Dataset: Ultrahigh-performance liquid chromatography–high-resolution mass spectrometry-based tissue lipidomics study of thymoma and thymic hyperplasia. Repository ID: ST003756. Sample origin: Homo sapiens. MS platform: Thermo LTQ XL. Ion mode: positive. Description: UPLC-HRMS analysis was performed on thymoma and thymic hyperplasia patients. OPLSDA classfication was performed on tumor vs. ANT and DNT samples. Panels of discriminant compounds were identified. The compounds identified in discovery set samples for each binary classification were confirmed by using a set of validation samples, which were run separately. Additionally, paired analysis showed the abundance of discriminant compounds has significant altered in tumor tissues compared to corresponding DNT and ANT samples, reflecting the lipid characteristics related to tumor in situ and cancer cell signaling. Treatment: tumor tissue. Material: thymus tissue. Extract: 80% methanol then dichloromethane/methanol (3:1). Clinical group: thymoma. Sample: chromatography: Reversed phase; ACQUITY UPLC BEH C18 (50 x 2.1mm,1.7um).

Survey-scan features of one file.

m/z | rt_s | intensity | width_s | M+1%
602.898 | 49 | 9.0e4 | 5 | 76
590.425 | 49 | 7.4e4 | 5 | 27
610.487 | 49 | 6.7e4 | 6 | 30
634.451 | 49 | 6.5e4 | 6 | 35
329.209 | 49 | 2.9e4 | 5 | -
436.188 | 49 | 2.8e4 | 6 | -
291.253 | 49 | 2.3e4 | 4 | -
714.491 | 49 | 2.2e4 | 4 | -
506.848 | 49 | 2.1e4 | 6 | -
533.386 | 49 | 2.0e4 | 13 | -
558.294 | 49 | 1.7e4 | 6 | -
530.286 | 49 | 1.7e4 | 6 | -
637.415 | 49 | 1.6e4 | 9 | -
1056.714 | 49 | 1.4e4 | 4 | -
398.232 | 50 | 1.1e5 | 5 | 16
1034.754 | 50 | 7.3e4 | 5 | 56
546.399 | 50 | 7.3e4 | 5 | -
559.374 | 50 | 5.7e4 | 6 | 46
974.731 | 50 | 4.6e4 | 6 | 47
264.254 | 50 | 4.0e4 | 5 | -
282.279 | 50 | 4.0e4 | 7 | -
1078.780 | 50 | 3.8e4 | 5 | 77
566.461 | 50 | 3.8e4 | 5 | -
478.292 | 50 | 3.1e4 | 7 | -
462.414 | 50 | 2.8e4 | 5 | -
1122.806 | 50 | 2.7e4 | 4 | -
522.435 | 50 | 2.7e4 | 5 | -
1018.758 | 50 | 2.6e4 | 5 | 62
506.440 | 50 | 2.6e4 | 6 | -
1028.684 | 50 | 2.5e4 | 5 | -
343.332 | 50 | 2.4e4 | 9 | -
635.452 | 50 | 2.3e4 | 6 | -
468.367 | 50 | 2.3e4 | 7 | -
1012.687 | 50 | 1.8e4 | 4 | -
384.311 | 50 | 1.5e4 | 5 | -
247.227 | 50 | 1.5e4 | 6 | -
555.397 | 50 | 1.4e4 | 6 | -
492.833 | 51 | 9.2e4 | 5 | 55
930.707 | 51 | 7.5e4 | 5 | 49
398.326 | 51 | 5.4e4 | 5 | -
342.373 | 51 | 4.6e4 | 6 | -
528.307 | 51 | 4.1e4 | 7 | -
502.372 | 51 | 4.0e4 | 6 | 31
424.341 | 51 | 3.4e4 | 8 | -
458.346 | 51 | 2.7e4 | 5 | -
924.637 | 51 | 2.4e4 | 4 | -
1072.708 | 51 | 2.2e4 | 6 | -
524.297 | 51 | 2.2e4 | 9 | -
968.661 | 51 | 1.8e4 | 4 | -
429.550 | 51 | 1.6e4 | 15 | -
573.301 | 51 | 1.5e4 | 8 | -
478.409 | 51 | 1.5e4 | 7 | -
284.331 | 51 | 1.5e4 | 5 | -
1062.787 | 51 | 1.4e4 | 4 | -
634.372 | 51 | 1.4e4 | 4 | -
1116.734 | 51 | 1.3e4 | 5 | -
842.654 | 52 | 1.1e5 | 6 | 48
548.300 | 52 | 1.1e5 | 5 | 32
886.681 | 52 | 9.4e4 | 6 | 40
430.345 | 52 | 8.6e4 | 6 | 33
550.445 | 52 | 6.4e4 | 5 | 28
523.244 | 52 | 5.5e4 | 4 | 22
683.628 | 52 | 3.9e4 | 5 | 42
408.331 | 52 | 3.5e4 | 5 | -
984.658 | 52 | 2.4e4 | 5 | -
644.493 | 52 | 2.2e4 | 6 | -
576.329 | 52 | 1.9e4 | 7 | -
484.836 | 52 | 1.7e4 | 5 | -
414.321 | 52 | 1.7e4 | 4 | -
368.219 | 52 | 1.6e4 | 6 | -
494.383 | 52 | 1.4e4 | 4 | -
434.383 | 52 | 1.2e4 | 4 | -
798.628 | 52 | 1.1e5 | 6 | 46
470.820 | 52 | 5.9e4 | 5 | 60
302.215 | 52 | 5.5e4 | 7 | -
448.807 | 52 | 2.9e4 | 5 | -
852.578 | 52 | 2.4e4 | 5 | -
511.370 | 52 | 2.1e4 | 5 | -
940.631 | 52 | 2.0e4 | 5 | 89
450.356 | 52 | 1.9e4 | 6 | -
517.879 | 52 | 1.7e4 | 6 | 74
528.327 | 52 | 1.7e4 | 4 | -
172.133 | 52 | 1.6e4 | 7 | -
526.408 | 52 | 1.6e4 | 7 | -
375.321 | 52 | 1.4e4 | 4 | -
790.587 | 52 | 1.3e4 | 5 | -
511.301 | 52 | 1.2e4 | 7 | -
555.291 | 52 | 1.2e4 | 5 | -
966.482 | 52 | 1.2e4 | 18 | -
512.414 | 53 | 8.6e4 | 5 | 25
502.315 | 53 | 5.3e4 | 6 | 23
342.336 | 53 | 4.3e4 | 4 | -
600.467 | 53 | 3.4e4 | 6 | 46
368.352 | 53 | 3.3e4 | 5 | -
702.534 | 53 | 3.1e4 | 7 | 63
336.325 | 53 | 2.6e4 | 8 | -
896.605 | 53 | 2.2e4 | 6 | 72
808.553 | 53 | 2.0e4 | 7 | -
467.344 | 53 | 1.4e4 | 4 | -
416.329 | 54 | 1.2e5 | 5 | 57
658.508 | 54 | 6.6e4 | 6 | 29
286.311 | 54 | 5.1e4 | 6 | -
556.440 | 54 | 4.9e4 | 6 | 25
572.370 | 54 | 4.3e4 | 6 | -
445.291 | 54 | 3.0e4 | 4 | -
390.276 | 54 | 2.3e4 | 6 | -
746.560 | 54 | 2.0e4 | 7 | -
426.792 | 54 | 1.6e4 | 4 | -
399.394 | 54 | 1.4e4 | 5 | -
666.550 | 55 | 1.2e5 | 5 | 33
622.524 | 55 | 9.0e4 | 5 | 32
530.323 | 55 | 5.0e4 | 6 | 22
242.285 | 55 | 2.7e4 | 5 | -
401.266 | 55 | 2.6e4 | 5 | -
499.345 | 55 | 1.9e4 | 4 | -
764.526 | 55 | 1.9e4 | 4 | -
326.305 | 55 | 1.8e4 | 5 | -
784.574 | 55 | 1.6e4 | 9 | -
828.601 | 55 | 1.4e4 | 6 | -
312.326 | 55 | 1.4e4 | 6 | -
614.482 | 56 | 9.0e4 | 7 | 19
570.456 | 56 | 8.9e4 | 7 | 27
352.321 | 56 | 8.2e4 | 7 | 14
578.497 | 56 | 6.7e4 | 6 | 37
518.321 | 56 | 6.1e4 | 5 | 25
278.248 | 56 | 3.3e4 | 6 | -
357.240 | 56 | 2.6e4 | 5 | -
560.310 | 56 | 2.1e4 | 5 | -
991.670 | 56 | 2.0e4 | 4 | -
408.367 | 56 | 1.9e4 | 5 | -
478.388 | 56 | 1.7e4 | 9 | -
124.086 | 56 | 1.7e4 | 6 | -
348.289 | 56 | 1.3e4 | 5 | -
740.549 | 56 | 1.3e4 | 5 | -
720.500 | 56 | 1.2e4 | 5 | -
299.306 | 56 | 1.2e4 | 4 | -
478.330 | 56 | 1.1e4 | 6 | -
534.450 | 57 | 6.3e4 | 6 | 36
363.310 | 57 | 1.8e4 | 5 | -
254.248 | 57 | 1.7e4 | 6 | -
414.357 | 57 | 1.5e4 | 5 | -
696.523 | 57 | 1.2e4 | 5 | -
496.321 | 58 | 6.7e4 | 7 | 25
496.364 | 58 | 3.7e4 | 7 | -
319.284 | 58 | 3.0e4 | 5 | -
364.342 | 58 | 2.4e4 | 6 | -
324.290 | 58 | 1.7e4 | 5 | -
522.334 | 58 | 1.7e4 | 7 | -
384.360 | 58 | 1.6e4 | 14 | -
533.503 | 58 | 1.5e4 | 5 | -
384.356 | 58 | 1.2e4 | 43 | -
503.333 | 58 | 1.2e4 | 8 | -
328.321 | 58 | 1.1e4 | 5 | -
594.493 | 59 | 7.8e4 | 7 | 36
534.471 | 59 | 4.8e4 | 6 | 35
490.446 | 59 | 3.5e4 | 7 | 24
446.419 | 59 | 2.8e4 | 8 | 29
531.272 | 59 | 1.8e4 | 11 | -
275.258 | 59 | 1.6e4 | 6 | -
480.344 | 60 | 9.9e4 | 7 | 16
402.394 | 60 | 7.7e4 | 6 | 16
550.466 | 60 | 5.8e4 | 6 | 20
292.285 | 60 | 5.3e4 | 6 | 14
326.378 | 60 | 5.2e4 | 6 | -
452.373 | 60 | 3.9e4 | 11 | -
533.430 | 60 | 2.9e4 | 6 | 37
312.363 | 60 | 2.3e4 | 5 | -
386.353 | 60 | 1.8e4 | 13 | -
318.219 | 60 | 1.6e4 | 9 | -
506.322 | 60 | 1.4e4 | 8 | -
200.003 | 61 | 1.2e4 | 12 | -
623.314 | 61 | 1.1e4 | 6 | -
510.354 | 62 | 7.5e4 | 7 | 21
506.440 | 62 | 3.2e4 | 6 | 20
617.596 | 62 | 2.2e4 | 10 | 59
574.385 | 62 | 1.7e4 | 7 | 29
462.413 | 62 | 1.3e4 | 7 | -
1038.622 | 62 | 1.1e4 | 3 | 52
504.403 | 62 | 1.1e4 | 8 | -
585.269 | 62 | 1.4e4 | 6 | 45
333.300 | 62 | 1.2e4 | 7 | -
440.373 | 63 | 6.0e4 | 7 | 17
241.031 | 63 | 1.8e4 | 34 | -
468.308 | 63 | 1.8e4 | 8 | 26
103.131 | 63 | 1.7e4 | 27 | -
370.367 | 63 | 1.2e4 | 7 | -
130.159 | 64 | 1.5e4 | 7 | -
378.357 | 64 | 1.4e4 | 6 | -
466.387 | 64 | 1.4e4 | 7 | -
314.342 | 64 | 1.3e4 | 9 | -
302.245 | 64 | 1.2e4 | 9 | -
628.497 | 64 | 1.2e4 | 7 | -
399.394 | 64 | 1.2e4 | 6 | -
306.300 | 65 | 2.6e4 | 8 | -
103.123 | 65 | 1.6e4 | 20 | -
408.367 | 65 | 1.6e4 | 12 | -
584.472 | 65 | 1.3e4 | 8 | -
645.463 | 65 | 1.1e4 | 6 | 72
535.518 | 66 | 5.2e4 | 3 | 18
452.393 | 66 | 1.9e4 | 9 | -
540.446 | 66 | 1.5e4 | 8 | 33
623.452 | 66 | 1.4e4 | 5 | 58
511.519 | 67 | 3.3e4 | 5 | -
326.305 | 67 | 3.1e4 | 5 | -
496.419 | 67 | 1.8e4 | 8 | -
561.535 | 68 | 8.8e4 | 5 | 24
472.399 | 68 | 8.0e4 | 7 | 17
270.316 | 68 | 3.9e4 | 8 | 16
498.414 | 68 | 2.6e4 | 8 | 34
273.290 | 68 | 1.3e4 | 9 | -
374.362 | 69 | 1.6e4 | 8 | -
1124.696 | 69 | 1.1e4 | 5 | -
1047.733 | 70 | 8.4e4 | 5 | 57
619.612 | 70 | 5.7e4 | 13 | 33
546.352 | 70 | 2.2e4 | 7 | 23
525.388 | 70 | 1.2e4 | 12 | -
105.042 | 71 | 3.6e4 | 8 | -
506.419 | 71 | 3.0e4 | 7 | 32
198.130 | 71 | 2.1e4 | 19 | -
452.312 | 71 | 1.8e4 | 8 | -
442.388 | 71 | 1.1e4 | 7 | -
524.332 | 72 | 1.6e4 | 6 | -
398.435 | 72 | 1.6e4 | 7 | -
200.001 | 72 | 1.4e4 | 8 | -
1082.649 | 72 | 1.3e4 | 7 | 51
524.424 | 72 | 1.3e4 | 5 | -
524.323 | 72 | 1.2e4 | 8 | -
1005.687 | 73 | 1.1e5 | 6 | 52
585.531 | 73 | 4.0e4 | 8 | 33
320.235 | 73 | 3.1e4 | 8 | -
408.307 | 74 | 2.0e4 | 11 | 23
229.199 | 74 | 1.2e4 | 10 | -
244.191 | 75 | 8.1e4 | 7 | 6
282.285 | 75 | 4.2e4 | 7 | 17
563.566 | 75 | 3.5e4 | 10 | 38
625.532 | 75 | 3.4e4 | 7 | 29
366.231 | 75 | 2.9e4 | 13 | -
688.367 | 75 | 2.7e4 | 9 | 34
504.305 | 75 | 2.0e4 | 10 | 22
458.304 | 75 | 1.5e4 | 13 | -
508.338 | 76 | 3.6e4 | 8 | 19
482.307 | 76 | 3.0e4 | 5 | -
727.599 | 76 | 2.9e4 | 7 | 47
282.273 | 76 | 2.8e4 | 7 | -
563.532 | 76 | 2.2e4 | 9 | 37
563.573 | 76 | 1.6e4 | 10 | 32
339.345 | 76 | 1.4e4 | 22 | -
282.287 | 76 | 1.9e4 | 12 | -
482.300 | 76 | 1.1e4 | 8 | -
753.616 | 77 | 1.3e4 | 7 | 49
546.435 | 78 | 2.7e4 | 8 | 33
296.295 | 78 | 2.4e4 | 10 | -
788.606 | 81 | 1.3e4 | 9 | 51
334.310 | 82 | 1.1e4 | 10 | -
744.581 | 83 | 1.8e4 | 8 | 41
510.391 | 84 | 9.1e4 | 9 | 15
426.466 | 85 | 1.4e4 | 7 | 35
700.556 | 86 | 2.0e4 | 7 | 37
725.519 | 86 | 1.2e4 | 8 | 95
656.529 | 88 | 1.8e4 | 9 | 33
703.507 | 89 | 1.2e4 | 10 | 97
358.277 | 90 | 2.8e4 | 9 | 14
681.492 | 90 | 1.5e4 | 8 | 71
612.503 | 91 | 2.2e4 | 8 | 39
716.399 | 91 | 1.5e4 | 10 | 48
744.431 | 91 | 1.2e4 | 7 | 50
328.321 | 92 | 1.5e4 | 7 | -
508.435 | 93 | 2.6e4 | 11 | 27
659.480 | 93 | 2.6e4 | 6 | 64
568.477 | 95 | 2.4e4 | 7 | 39
637.467 | 95 | 2.2e4 | 7 | 72
565.566 | 96 | 7.6e4 | 7 | 18
447.325 | 96 | 1.1e4 | 7 | -
186.044 | 97 | 1.0e5 | 37 | -
615.454 | 97 | 1.6e4 | 9 | 51
621.629 | 97 | 1.3e4 | 6 | 48
524.451 | 98 | 1.7e4 | 8 | 28
591.582 | 100 | 6.7e4 | 10 | 25
578.417 | 100 | 2.7e4 | 9 | 23
301.322 | 100 | 2.5e4 | 9 | 15
327.337 | 101 | 9.8e4 | 7 | 12
332.292 | 101 | 2.1e4 | 6 | 12
647.643 | 101 | 2.1e4 | 21 | 57
552.401 | 101 | 1.3e4 | 10 | 32
480.424 | 102 | 1.6e4 | 8 | 23
571.428 | 103 | 1.6e4 | 8 | 45
177.034 | 105 | 1.0e5 | 33 | -
549.414 | 105 | 1.2e4 | 7 | 58
456.441 | 106 | 1.0e5 | 7 | 17
436.398 | 106 | 1.4e4 | 8 | -
122.096 | 107 | 2.4e4 | 221 | -
336.326 | 109 | 5.7e4 | 8 | 10
645.628 | 109 | 1.6e4 | 7 | 39
510.353 | 109 | 1.1e4 | 9 | 22
490.425 | 111 | 7.1e4 | 11 | 20
336.312 | 111 | 3.0e4 | 7 | 12
312.326 | 113 | 3.5e4 | 6 | 12
392.372 | 114 | 1.1e4 | 7 | -
300.272 | 116 | 1.0e5 | 7 | 12
904.691 | 119 | 1.4e4 | 7 | 34
326.288 | 121 | 5.5e4 | 7 | 11
860.664 | 125 | 1.2e4 | 8 | 58
170.066 | 126 | 4.8e4 | 243 | -
816.638 | 127 | 1.5e4 | 8 | 33
934.640 | 128 | 3.5e4 | 9 | 60
174.160 | 132 | 8.9e4 | 107 | -
125.986 | 132 | 5.0e4 | 119 | -
186.044 | 133 | 1.1e5 | 67 | -
772.614 | 133 | 1.9e4 | 8 | 36
151.035 | 136 | 1.9e4 | 125 | -
728.587 | 138 | 1.9e4 | 9 | 37
510.450 | 138 | 1.6e4 | 13 | 26
610.430 | 138 | 1.3e4 | 8 | 36
484.435 | 139 | 1.7e4 | 14 | 24
684.560 | 144 | 2.1e4 | 9 | 38
640.534 | 150 | 2.1e4 | 10 | 45
516.424 | 150 | 1.1e4 | 10 | 28
130.159 | 151 | 2.8e4 | 57 | -
177.034 | 152 | 1.1e5 | 58 | -
103.122 | 153 | 3.9e4 | 57 | -
436.341 | 154 | 2.1e4 | 57 | -
596.508 | 155 | 2.4e4 | 8 | 29
189.102 | 160 | 7.6e4 | 16 | 5
312.326 | 160 | 4.1e4 | 7 | 9
142.026 | 161 | 3.0e4 | 121 | -
384.337 | 161 | 1.3e4 | 12 | -
697.655 | 161 | 1.1e4 | 6 | 40
360.323 | 162 | 2.4e4 | 7 | 19
422.293 | 162 | 1.5e4 | 9 | 27
398.344 | 162 | 1.3e4 | 8 | -
384.357 | 162 | 1.1e4 | 23 | 23
624.446 | 163 | 4.4e4 | 8 | 28
552.482 | 163 | 2.3e4 | 8 | 28
484.472 | 164 | 7.5e4 | 19 | 16
508.456 | 170 | 2.2e4 | 8 | 23
177.034 | 172 | 1.1e5 | 14 | -
550.391 | 175 | 1.3e4 | 15 | 39
642.436 | 177 | 6.7e4 | 8 | 27
670.467 | 177 | 3.8e4 | 10 | 36
125.107 | 178 | 3.0e4 | 116 | -
464.430 | 178 | 1.8e4 | 7 | 16
383.399 | 179 | 1.9e4 | 23 | -
267.983 | 184 | 1.1e4 | 110 | -
171.149 | 185 | 7.3e4 | 178 | -
420.404 | 187 | 1.3e4 | 8 | 19
328.303 | 188 | 3.2e4 | 7 | 16
111.091 | 188 | 2.6e4 | 131 | -
174.160 | 189 | 8.9e4 | 20 | -
121.122 | 189 | 8.7e4 | 14 | -
186.044 | 192 | 1.0e5 | 15 | -
121.122 | 197 | 8.7e4 | 6 | -
177.034 | 201 | 1.1e5 | 20 | -
186.044 | 203 | 1.0e5 | 121 | -
115.123 | 204 | 1.7e4 | 77 | -
125.986 | 209 | 4.1e4 | 70 | -
304.300 | 209 | 3.2e4 | 201 | -
238.144 | 213 | 4.3e4 | 221 | -
174.160 | 214 | 9.3e4 | 48 | -
121.122 | 223 | 9.6e4 | 24 | -
698.500 | 224 | 8.8e4 | 8 | 34
177.034 | 225 | 1.1e5 | 37 | -
187.126 | 228 | 1.4e4 | 223 | -
812.544 | 232 | 5.4e4 | 11 | 38
556.529 | 237 | 4.3e4 | 8 | 27
184.170 | 237 | 1.8e4 | 207 | -
332.331 | 241 | 1.2e4 | 187 | -
431.351 | 241 | 1.1e4 | 10 | 25
384.335 | 245 | 1.6e4 | 24 | -
828.552 | 246 | 1.7e4 | 11 | 58
132.102 | 247 | 1.2e5 | 8 | -
429.419 | 247 | 1.2e4 | 22 | -
384.337 | 249 | 1.8e4 | 31 | -
924.559 | 250 | 3.9e4 | 8 | 47
171.149 | 257 | 7.4e4 | 11 | -
462.146 | 257 | 2.5e4 | 10 | -
116.143 | 258 | 4.5e4 | 143 | -
702.506 | 258 | 1.4e4 | 24 | -
358.368 | 262 | 3.1e4 | 89 | -
838.560 | 264 | 9.6e4 | 14 | -
367.336 | 265 | 1.1e4 | 13 | -
698.499 | 266 | 4.0e4 | 9 | 42
670.468 | 267 | 7.7e4 | 7 | 34
138.055 | 267 | 6.6e4 | 258 | -
384.335 | 267 | 2.0e4 | 18 | -
443.395 | 268 | 1.7e4 | 64 | -
839.562 | 269 | 3.2e4 | 15 | -
457.436 | 269 | 3.1e4 | 66 | -
722.532 | 270 | 1.3e4 | 11 | 45
171.149 | 271 | 6.8e4 | 43 | -
778.539 | 273 | 9.3e4 | 10 | 37
113.107 | 275 | 3.0e4 | 139 | -
870.599 | 276 | 2.3e4 | 9 | 49
436.342 | 277 | 3.4e4 | 118 | -
812.543 | 279 | 2.5e4 | 8 | 45
806.559 | 279 | 1.4e4 | 30 | -
864.573 | 283 | 1.6e4 | 12 | 57
926.574 | 283 | 1.4e4 | 10 | 55
840.574 | 286 | 3.8e4 | 12 | 35
129.971 | 286 | 1.7e4 | 5 | -
384.356 | 288 | 2.7e4 | 30 | 23
